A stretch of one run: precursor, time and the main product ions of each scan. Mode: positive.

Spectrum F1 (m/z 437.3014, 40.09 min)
over 20% | 119.0872, 135.1145, 149.1319, 161.1282, 171.1152, 175.1433, 176.1141, 187.1478, 201.1630, 227.1791, 233.1946, 246.1894, 273.1863, 335.2628, 356.6747, 435.2298, 435.3001, 435.3438

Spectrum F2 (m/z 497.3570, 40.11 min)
over 20% | 431.3541, 453.2874, 482.2785, 484.3049, 495.3397, 497.3567
5 to 20% | 132.9116, 142.0735, 153.0597, 181.0940, 238.0340, 251.1764, 314.2423, 355.3242, 415.2895, 426.2202, 476.4408, 481.2651

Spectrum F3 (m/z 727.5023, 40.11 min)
over 20% | 373.2097, 374.2147, 375.2097, 377.2628, 723.5282, 724.5377, 727.5093
5 to 20% | 201.1489, 224.1610, 353.2355, 371.2334, 374.2957, 378.2730, 498.6600, 552.3993, 582.6951, 725.3961, 725.5043

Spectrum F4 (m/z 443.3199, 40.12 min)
over 20% | 377.2656
5 to 20% | 62.8853, 137.0956, 149.0858, 164.1618, 215.1495, 228.1440, 271.2836, 364.3123, 373.2122, 376.6859, 378.2708, 379.2721, 399.2446, 427.3705, 440.4005, 441.2944, 441.3225

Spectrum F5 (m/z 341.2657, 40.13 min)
over 20% | 341.2696
5 to 20% | 104.1042, 130.0936, 133.1023, 187.8595, 197.1647, 228.0394, 231.1881, 232.1323, 239.1188, 251.1096, 282.7277, 294.1245, 322.7490, 332.2776, 338.0584, 339.2542
up to 5% | 327.2297

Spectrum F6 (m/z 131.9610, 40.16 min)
over 20% | 53.7086, 118.0653, 130.1586
5 to 20% | 111.6157

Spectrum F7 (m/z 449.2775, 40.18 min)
over 20% | 136.0753, 187.0352, 190.0855, 204.1008, 249.1244, 300.3557, 329.6682, 346.1593, 357.2530, 378.1302, 378.2664, 407.2202, 416.2528, 431.2735, 432.3253, 446.3252, 447.4004, 449.2743

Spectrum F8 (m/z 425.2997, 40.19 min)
over 20% | 135.1224, 137.0978, 145.1185, 147.1163, 154.0056, 159.1133, 160.0654, 161.1362, 174.0905, 179.9290, 196.1574, 198.1984, 203.1474, 271.2145, 365.3373, 423.2781, 423.3264, 425.3006

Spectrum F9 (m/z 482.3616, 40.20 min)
over 20% | 129.9866, 136.0618, 143.0330, 211.7655, 214.9896, 377.2638, 451.1573, 474.2786, 479.2635, 479.3536, 480.3055, 480.3503, 482.3638
5 to 20% | 169.9368, 234.9888, 266.1649, 381.2733, 441.2724

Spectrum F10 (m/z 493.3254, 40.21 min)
over 20% | 105.8501, 130.9659, 159.1264, 183.1042, 218.1441, 274.2200, 336.3094, 349.6841, 359.3243, 453.4240, 454.3413, 456.3417, 477.5189, 482.3062, 490.3213, 490.8080, 491.3430, 493.3216

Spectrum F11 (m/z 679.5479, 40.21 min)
over 20% | 184.0741, 190.1147, 251.2010, 265.1360, 307.8465, 322.2709, 325.1181, 334.1578, 377.2680, 380.2379, 429.2397, 537.4708, 541.3708, 581.1135, 676.4536, 677.4489, 677.5032, 679.5468

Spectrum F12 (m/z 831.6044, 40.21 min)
over 20% | 377.2661, 378.2719
5 to 20% | 258.1825, 304.3156, 367.2148, 373.2249, 374.3055, 377.3090, 415.2094, 477.2586, 477.3197, 480.2036, 483.2475, 489.3053, 490.3792, 643.9370, 762.5221, 829.6565

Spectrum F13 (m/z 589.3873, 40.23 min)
over 20% | 570.3325, 574.4194, 586.3687, 586.4101, 587.3102, 587.4108, 589.3857
5 to 20% | 143.9122, 182.0649, 197.0926, 213.1283, 217.1542, 331.1703, 332.1770, 454.3571, 512.7611, 557.5783, 574.4492

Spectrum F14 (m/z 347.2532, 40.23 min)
over 20% | 148.0202, 160.9253, 164.9840, 176.1467, 196.9782, 220.0725, 233.0852, 258.1989, 265.2307, 268.2118, 277.1790, 285.0233, 309.2409, 331.2861, 344.8826, 345.0599, 345.2333, 347.2552

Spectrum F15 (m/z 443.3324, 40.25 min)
over 20% | 377.2682, 378.2728, 443.3302
5 to 20% | 142.9406, 151.1452, 188.0972, 215.1827, 217.2000, 255.2169, 373.2141, 377.3215, 382.2345, 394.2151, 425.3362, 427.3439, 441.3001, 441.3696, 441.7516

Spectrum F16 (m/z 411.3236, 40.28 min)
over 20% | 121.0990, 147.0828, 147.1101, 160.1165, 162.0897, 174.1282, 203.1825, 211.0980, 233.0759, 247.2118, 312.1602, 334.1801, 357.2736, 361.2347, 373.1721, 378.2520, 409.1144, 411.3205

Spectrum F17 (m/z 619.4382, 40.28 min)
over 20% | 210.1255, 230.2461, 238.1424, 326.1089, 343.6979, 344.0371, 376.2398, 385.1670, 409.6938, 418.2748, 419.3165, 554.3801, 575.3814, 605.4166, 617.3572, 617.4156, 617.4716, 617.9348

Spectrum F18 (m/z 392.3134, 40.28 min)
over 20% | 125.0586, 149.0184, 156.8299, 173.0200, 174.1289, 211.1500, 215.1445, 239.1345, 271.2486, 297.2398, 303.8687, 342.0889, 348.9933, 364.2564, 389.2872, 390.1273, 390.2726, 392.3123

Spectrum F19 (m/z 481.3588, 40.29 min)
over 20% | 479.3482, 481.3521
5 to 20% | 149.1248, 154.0628, 190.0432, 260.2052, 312.3000, 321.2393, 324.2686, 374.2667, 377.3041, 381.2866, 463.3582, 465.4724, 469.3285, 477.5010, 479.2416, 479.4329

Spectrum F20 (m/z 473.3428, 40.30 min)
over 20% | 133.1182, 146.1050, 149.0957, 160.1236, 165.0887, 204.1184, 206.1090, 259.2374, 378.2239, 433.3026, 451.3204, 455.2885, 456.3158, 469.2639, 471.3205, 471.3302, 471.4416, 473.3454

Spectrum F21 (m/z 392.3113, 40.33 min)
over 20% | 83.9874, 122.0984, 128.0624, 129.0702, 137.0514, 149.0227, 153.0597, 175.1386, 221.0164, 249.1342, 259.1731, 267.0427, 345.2651, 346.3116, 366.2544, 389.1760, 390.3183, 392.3123

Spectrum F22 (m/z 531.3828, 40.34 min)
over 20% | 209.1198, 269.1425, 283.1416, 528.9999, 529.2825, 529.3598, 529.3732, 531.3857
5 to 20% | 124.9425, 131.0771, 174.1305, 195.0062, 201.0163, 204.1010, 431.3727, 468.3502, 473.3510, 529.2529

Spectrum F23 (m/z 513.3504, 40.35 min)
over 20% | 95.0870, 150.0925, 152.1213, 161.1339, 175.1496, 257.8333, 354.2467, 374.2228, 378.2928, 397.2648, 411.2994, 441.5193, 455.3221, 494.4106, 497.1246, 499.3616, 511.3332, 513.3446

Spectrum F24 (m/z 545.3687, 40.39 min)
over 20% | 73.8889, 180.1106, 199.0589, 234.8145, 247.8333, 277.8367, 279.2305, 376.3231, 377.2726, 418.1998, 450.3625, 524.3910, 538.9662, 543.3807, 545.3702
5 to 20% | 234.1538, 359.2593, 384.3892

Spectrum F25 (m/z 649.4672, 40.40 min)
over 20% | 177.0918, 267.1791, 325.8885, 346.1745, 351.8990, 355.2642, 360.6854, 419.3107, 435.2989, 473.3165, 489.8276, 507.2531, 509.4545, 627.0581, 645.9229, 647.3765, 647.4547, 649.4588

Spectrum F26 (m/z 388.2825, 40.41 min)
over 20% | 94.0374, 107.0875, 135.0757, 149.0256, 156.0936, 204.0450, 289.1772, 300.0506, 300.8881, 309.0902, 328.2633, 340.8028, 351.1996, 385.2372, 385.2973, 386.2945, 386.3815, 388.2833

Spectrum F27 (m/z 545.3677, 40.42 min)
over 20% | 64.0785, 111.0936, 135.0053, 149.0985, 155.1832, 254.2518, 301.1089, 310.1749, 331.1047, 416.9622, 458.6901, 477.2111, 510.8307, 528.3438, 543.1774, 543.3523, 543.4007, 545.3628

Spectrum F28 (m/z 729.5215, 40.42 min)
over 20% | 184.0678, 267.8338, 301.0951, 305.0726, 333.7186, 337.2660, 353.2278, 475.2757, 521.6600, 527.3752, 725.1658, 725.4923, 725.5281, 726.5128, 726.5615, 727.4606, 727.5051, 729.5279

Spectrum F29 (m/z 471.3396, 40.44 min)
over 20% | 469.3252, 469.3712, 471.3441
5 to 20% | 121.0117, 123.0435, 133.0866, 153.0138, 221.1536, 226.9635, 232.1334, 265.9566, 284.0139, 353.1406, 377.2014, 383.2968, 433.3081, 457.3845, 469.2763

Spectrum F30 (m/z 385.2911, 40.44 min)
over 20% | 116.0522, 119.0836, 123.1229, 173.1302, 197.1486, 286.2266, 306.2830, 318.1724, 320.0586, 322.2643, 327.1768, 338.3740, 349.2726, 382.2425, 383.2035, 383.2776, 383.3435, 385.2947

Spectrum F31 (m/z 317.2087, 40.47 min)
over 20% | 233.1362, 287.1583, 294.0869, 294.1653, 299.2619, 300.2638, 303.1823, 315.1515, 317.2065
5 to 20% | 221.1677, 249.1159
up to 5% | 262.9406

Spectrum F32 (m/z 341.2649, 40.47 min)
over 20% | 155.9916, 252.0522, 255.1114, 267.2285, 267.2643, 273.1871, 282.2765, 283.7885, 325.2902, 339.2584, 341.2675
5 to 20% | 326.2138, 339.1671
up to 5% | 232.2717, 297.1245

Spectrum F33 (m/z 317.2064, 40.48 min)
over 20% | 111.1232, 148.9751, 213.0269, 277.0337, 295.0876, 317.2098
5 to 20% | 191.0020, 233.1189, 245.0816, 279.1194, 299.2769, 304.2057, 314.6638

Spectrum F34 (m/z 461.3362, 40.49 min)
over 20% | 149.1280, 397.1227, 459.3378, 461.3357
5 to 20% | 149.0212, 158.9661, 164.0966, 192.0973, 220.1525, 294.1324, 379.2590, 391.1500, 415.2434, 420.3972, 456.7301, 459.2767, 459.3028, 459.4240

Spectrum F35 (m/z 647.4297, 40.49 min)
over 20% | 99.9591, 123.9938, 135.1177, 184.0748, 267.1743, 302.2459, 305.8797, 317.2104, 325.2225, 422.2788, 469.1972, 509.4536, 560.5081, 582.4059, 611.8295, 644.4131, 645.4348, 645.4993

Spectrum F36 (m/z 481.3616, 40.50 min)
over 20% | 450.3320, 479.3538, 481.3614
5 to 20% | 91.0518, 161.1351, 208.8799, 209.0322, 238.0541, 343.2825, 346.3139, 383.3479, 392.2640, 397.9952, 413.1354, 419.1590, 461.3358, 475.8844, 479.2521

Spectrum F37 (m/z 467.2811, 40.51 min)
over 20% | 115.0670, 116.1059, 161.1099, 232.1425, 261.1300, 303.0418, 341.2923, 375.6626, 381.3455, 403.1968, 405.3878, 426.3012, 452.3258, 452.7700, 464.2921, 465.2843, 465.3239, 465.3713

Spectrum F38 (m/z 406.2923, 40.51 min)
over 20% | 112.0454, 156.1388, 174.1287, 179.1871, 191.1066, 264.2871, 270.9679, 294.3065, 309.2625, 339.2545, 346.2656, 369.1318, 369.1685, 374.2265, 388.1972, 389.7868, 403.3765, 406.2970

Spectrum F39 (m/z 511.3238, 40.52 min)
over 20% | 104.1148, 135.1224, 184.0750, 217.1272, 288.1308, 314.2762, 371.2130, 373.2117, 377.2779, 446.4792, 451.2650, 456.0423, 470.3008, 480.2974, 492.5679, 509.3340, 509.4126, 511.3301

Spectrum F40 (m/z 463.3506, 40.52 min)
over 20% | 98.9855, 136.0717, 151.0770, 172.1194, 174.1339, 194.0426, 293.0960, 306.2474, 312.3123, 328.1743, 348.2148, 429.3076, 430.1980, 432.3577, 446.3370, 460.7846, 461.2711, 461.3359

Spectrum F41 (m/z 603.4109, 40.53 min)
over 20% | 103.0842, 110.1023, 130.1617, 146.1196, 261.1076, 291.0600, 328.6955, 352.2621, 375.9001, 438.7758, 532.2904, 545.4222, 599.8561, 600.3834, 601.3354, 601.3804, 601.4627, 603.4196

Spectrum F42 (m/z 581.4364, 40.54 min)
over 20% | 135.1103, 140.0664, 142.0478, 142.9451, 164.9224, 173.1323, 205.2142, 239.2419, 255.1591, 338.2487, 417.2948, 444.8109, 487.3282, 579.3635, 579.4118, 579.5179, 579.8634, 581.4370

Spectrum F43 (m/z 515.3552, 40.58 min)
over 20% | 113.9898, 202.0898, 205.0574, 241.1712, 311.2473, 358.1873, 363.4146, 377.2856, 393.1689, 395.2178, 429.3432, 447.1711, 495.3576, 512.3181, 512.3454, 513.3699, 513.7919, 513.8280

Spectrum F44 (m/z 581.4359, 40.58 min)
over 20% | 91.0533, 129.0706, 131.0822, 159.1190, 175.1503, 217.1927, 247.2116, 264.2661, 327.1329, 423.3538, 441.3703, 577.3909, 578.4102, 578.5170, 579.2389, 579.3993, 579.8110, 581.4445

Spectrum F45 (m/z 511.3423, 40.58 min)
over 20% | 123.1116, 133.0978, 150.0956, 191.1856, 219.1563, 287.1720, 316.0542, 365.3133, 387.2535, 396.2502, 412.2775, 446.7718, 455.3318, 479.3243, 495.3968, 509.3124, 509.3497, 509.6043

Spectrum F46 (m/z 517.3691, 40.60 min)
over 20% | 86.9674, 137.0072, 186.1216, 224.9447, 268.7546, 282.1890, 303.1920, 311.2253, 388.7642, 389.2740, 433.2980, 449.3100, 465.2831, 479.3359, 482.8118, 500.4823, 515.3470, 517.3723

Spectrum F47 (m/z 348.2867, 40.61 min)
over 20% | 107.1098, 137.0630, 179.0767, 193.0951, 214.9716, 262.0717, 296.1016, 341.2789, 348.2841
5 to 20% | 272.1292, 333.2889, 346.1932
up to 5% | 267.8492, 346.3189

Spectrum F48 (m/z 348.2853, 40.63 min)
over 20% | 298.0348, 348.2874
5 to 20% | 137.0678, 141.0681, 142.9424, 171.0921, 173.1242, 258.0797, 264.1330, 264.2784, 290.2934, 333.2162, 333.2837, 337.7583, 346.2712, 346.3274

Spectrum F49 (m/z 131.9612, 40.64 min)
over 20% | 130.1565

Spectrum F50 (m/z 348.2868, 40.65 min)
over 20% | 135.1614, 165.0096, 203.9203, 258.2244, 307.2057, 311.2794, 346.1837, 346.2096, 346.3130, 348.2887
5 to 20% | 346.2762

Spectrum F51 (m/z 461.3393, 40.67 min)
over 20% | 238.0389, 239.1385, 244.0868, 296.2099, 296.8228, 302.1116, 308.9726, 311.2206, 359.0963, 389.2220, 402.0759, 415.1995, 443.3548, 445.3458, 448.2796, 459.3196, 459.3623, 461.3441

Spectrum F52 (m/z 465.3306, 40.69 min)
over 20% | 97.1031, 151.0843, 202.1243, 217.1973, 256.1393, 294.1085, 313.2756, 325.3812, 328.3290, 331.2192, 335.2873, 353.2866, 364.2714, 416.1719, 446.2815, 447.2986, 462.2692, 463.3118

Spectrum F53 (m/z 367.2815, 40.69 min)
over 20% | 365.2636, 367.2827
5 to 20% | 105.9119, 179.1098, 183.0888, 187.0082, 195.1103, 239.7289, 285.2419, 299.1634, 306.2798, 323.1509, 333.2002, 347.2690, 357.2970, 365.1413, 365.1943, 365.3325

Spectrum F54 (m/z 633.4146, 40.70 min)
over 20% | 631.4529, 633.4191
5 to 20% | 135.0784, 181.1139, 219.1799, 244.1704, 265.1695, 265.2828, 337.2815, 352.2185, 361.2242, 416.3910, 461.3739, 468.2243, 484.3058, 595.9781, 598.8797, 629.4134

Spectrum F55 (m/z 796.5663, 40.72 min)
over 20% | 121.0947, 158.0950, 185.0741, 186.0763, 187.1411, 265.2597, 267.2681, 295.2036, 366.2788, 473.3317, 500.3154, 578.4384, 630.5814, 656.5431, 767.3688, 783.8212, 793.4383, 793.5347

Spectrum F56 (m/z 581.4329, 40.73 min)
over 20% | 129.9873, 135.1221, 145.0474, 145.1069, 177.1138, 192.8529, 206.1153, 207.1758, 217.0211, 306.1957, 333.2940, 355.2396, 427.2655, 453.3064, 462.2063, 579.3369, 579.3976, 581.4414

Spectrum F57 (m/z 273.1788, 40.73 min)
over 20% | 121.0750, 191.0759, 192.1439, 203.0182, 243.0898, 247.9221, 259.1582, 271.1702, 273.1828

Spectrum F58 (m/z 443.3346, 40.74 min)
over 20% | 441.3730, 443.3348
5 to 20% | 109.0987, 147.1161, 149.0956, 155.0564, 171.1102, 177.1581, 187.1268, 215.7596, 250.1805, 271.1789, 292.2479, 293.1222, 385.1696, 388.1098, 397.3146, 441.3106

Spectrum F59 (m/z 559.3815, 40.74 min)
over 20% | 96.9596, 208.0574, 308.1239, 353.2061, 358.1675, 494.7914, 555.8727, 556.4040, 557.4345, 559.3823
5 to 20% | 137.0957, 213.1099, 249.7844, 319.2606, 326.1725, 392.9707, 495.3622, 538.6666

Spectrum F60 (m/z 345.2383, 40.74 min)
over 20% | 65.0241, 128.0152, 187.0370, 191.8951, 198.0896, 272.8843, 280.1419, 288.8585, 327.2939, 340.3797, 341.8671, 343.2084, 343.2840, 345.2371
5 to 20% | 271.2542, 274.7862, 292.3567, 343.1072

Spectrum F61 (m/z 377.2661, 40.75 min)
over 20% | 135.0060, 197.1699, 244.0323, 262.2554, 289.2473, 290.2424, 295.1649, 305.2836, 318.1885, 319.1753, 320.2989, 329.1996, 332.2589, 341.3158, 374.2856, 375.2169, 375.3109, 377.2660

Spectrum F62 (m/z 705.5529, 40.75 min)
over 20% | 139.0513, 247.1859, 273.1209, 302.8253, 348.2914, 351.7539, 356.2245, 374.2356, 408.3010, 411.3321, 445.9178, 458.4970, 515.1300, 563.5195, 563.5559, 624.3727, 703.4659, 703.5394

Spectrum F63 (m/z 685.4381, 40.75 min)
over 20% | 164.0013, 176.1011, 216.1395, 255.2316, 348.2867, 353.2391, 379.7139, 400.2689, 410.2960, 423.0409, 430.2860, 494.0089, 519.7708, 536.5827, 682.4562, 682.5434, 683.4441, 685.4431

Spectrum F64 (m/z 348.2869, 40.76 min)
over 20% | 348.2878
5 to 20% | 56.0209, 106.0690, 129.0703, 139.8944, 181.9622, 204.0956, 212.1618, 215.1614, 218.1526, 234.0658, 234.1267, 241.0008, 244.0976, 286.1378, 293.7184, 346.2195, 346.2496

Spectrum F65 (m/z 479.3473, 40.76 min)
over 20% | 477.2915, 479.3471
5 to 20% | 144.9320, 156.1354, 163.0734, 180.0361, 188.0992, 299.9761, 315.2374, 366.3342, 373.0827, 373.2248, 379.0750, 398.2666, 440.3258, 441.1732, 441.3069, 451.3594

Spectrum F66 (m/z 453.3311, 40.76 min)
over 20% | 451.3188, 453.3289
5 to 20% | 123.0782, 165.0983, 174.1303, 187.0348, 189.1651, 199.1518, 208.1235, 270.3055, 315.1350, 317.2062, 384.7445, 389.1958, 409.3143, 435.3304, 451.1609, 451.2554

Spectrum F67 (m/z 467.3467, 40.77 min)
over 20% | 123.0495, 146.1170, 214.1301, 217.1522, 228.1352, 407.2237, 464.3684, 465.3369, 465.3726
5 to 20% | 144.0858, 171.1077, 179.0396, 186.1055, 232.1350, 299.1583, 364.3265, 448.1630, 464.2909

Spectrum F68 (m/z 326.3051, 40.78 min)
over 20% | 91.1123, 107.0876, 120.9694, 121.0969, 138.0875, 150.8226, 163.1552, 183.1100, 186.2146, 247.7968, 264.2340, 265.2370, 282.1835, 282.2838, 301.0919, 303.1933, 307.2264, 309.2779

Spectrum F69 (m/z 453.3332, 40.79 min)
over 20% | 187.0347, 451.3166, 453.3329
5 to 20% | 137.0916, 149.9788, 166.0943, 174.1283, 188.0398, 188.1107, 244.2476, 360.2227, 382.1721, 383.2534, 386.2528, 413.1181, 420.1600, 425.1637, 451.2174

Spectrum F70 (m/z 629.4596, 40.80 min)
over 20% | 124.1154, 167.1183, 186.1251, 202.1211, 232.1328, 288.1402, 303.1760, 318.2144, 319.1801, 352.2514, 353.2448, 359.2723, 363.8700, 626.4039, 627.2851, 627.3268, 627.4257, 627.4779

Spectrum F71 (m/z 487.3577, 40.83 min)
over 20% | 135.1176, 171.1059, 202.1186, 215.1712, 217.1152, 274.1702, 295.2588, 313.2712, 327.1878, 341.1083, 421.2293, 477.3252, 484.3064, 484.3532, 485.1168, 485.3522, 485.3686, 485.3788

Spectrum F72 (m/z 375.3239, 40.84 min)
over 20% | 121.0971, 155.9797, 159.1120, 163.0615, 164.9664, 182.9704, 205.0551, 234.0184, 289.1339, 294.1562, 294.8353, 308.1024, 309.2972, 358.3049, 359.3031, 373.2860, 373.3381, 375.3232

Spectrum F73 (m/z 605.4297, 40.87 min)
over 20% | 165.1319, 324.2512, 362.9332, 472.3494, 570.8669, 602.3650, 603.3221, 603.4108, 605.4318
5 to 20% | 217.1409, 274.1840, 289.2175, 335.2258, 424.2246, 534.3156, 569.4294, 589.3974, 589.4891

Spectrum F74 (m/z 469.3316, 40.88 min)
over 20% | 109.1134, 135.1148, 228.9591, 403.3226, 466.2409, 467.2953, 467.3491, 467.7964, 469.3275
5 to 20% | 149.1443, 185.1315, 230.1519, 241.0906, 342.7542, 368.3243, 385.7596, 427.3590, 430.3733

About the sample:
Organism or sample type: Mus musculus
Mass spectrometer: maXis
Study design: Mass spectrometry of mouse samples from a maternal immune stimulation model of autism. Samples cover feces, intestine, cecum, brain and serum, plus plant feed and control runs.
Material: cecum
Study: Autism MIA mouse model 20140808
